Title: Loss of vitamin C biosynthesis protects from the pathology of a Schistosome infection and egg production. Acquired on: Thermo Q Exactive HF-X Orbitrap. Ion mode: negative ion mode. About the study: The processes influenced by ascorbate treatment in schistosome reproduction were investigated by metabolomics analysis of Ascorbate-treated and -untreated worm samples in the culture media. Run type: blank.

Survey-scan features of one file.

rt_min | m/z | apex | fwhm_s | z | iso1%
5.28 | 328.985 | 6.2e4 | 8 | - | -
5.28 | 305.023 | 5.4e4 | 8 | - | -
5.29 | 151.040 | 4.1e5 | 10 | - | -
5.29 | 259.074 | 1.8e5 | 14 | - | -
5.29 | 288.077 | 1.4e5 | 11 | - | -
5.29 | 138.988 | 1.3e5 | 11 | - | -
5.29 | 154.947 | 9.5e4 | 11 | - | -
5.29 | 238.109 | 6.7e4 | 10 | - | -
5.29 | 275.048 | 6.7e4 | 8 | - | -
5.29 | 141.022 | 6.3e4 | 5 | - | -
5.29 | 225.150 | 4.9e4 | 10 | - | -
5.31 | 135.045 | 1.5e6 | 41 | - | -
5.31 | 141.048 | 2.9e5 | 23 | - | -
5.31 | 119.059 | 1.9e5 | 26 | - | -
5.31 | 174.002 | 1.5e5 | 7 | - | -
5.31 | 255.241 | 1.5e5 | 10 | - | -
5.31 | 116.928 | 1.4e5 | 13 | - | -
5.31 | 242.101 | 1.3e5 | 6 | - | -
5.33 | 248.058 | 1.8e5 | 13 | - | -
5.33 | 225.392 | 1.2e5 | 35 | - | -
5.33 | 315.254 | 8.8e4 | 9 | - | -
5.33 | 232.979 | 5.9e4 | 6 | - | -
5.35 | 179.958 | 1.3e6 | 6 | - | -
5.35 | 89.040 | 1.1e6 | 6 | - | -
5.35 | 89.009 | 9.8e5 | 5 | - | -
5.35 | 94.963 | 6.8e5 | 6 | - | -
5.35 | 201.038 | 3.4e5 | 11 | - | -
5.35 | 149.945 | 1.8e5 | 54 | - | -
5.35 | 195.932 | 1.7e5 | 5 | - | -
5.35 | 143.021 | 1.7e5 | 75 | - | -
5.35 | 173.093 | 1.5e5 | 11 | - | -
5.35 | 152.939 | 1.4e5 | 5 | - | -
5.35 | 166.023 | 1.2e5 | 11 | - | -
5.35 | 137.036 | 1.1e5 | 26 | - | -
5.35 | 118.051 | 1.0e5 | 11 | - | -
5.35 | 263.954 | 9.4e4 | 7 | - | -
5.35 | 288.986 | 8.5e4 | 7 | - | -
5.37 | 197.852 | 1.8e6 | 5 | - | -
5.37 | 174.829 | 1.3e6 | 6 | - | -
5.37 | 195.855 | 1.2e6 | 5 | - | -
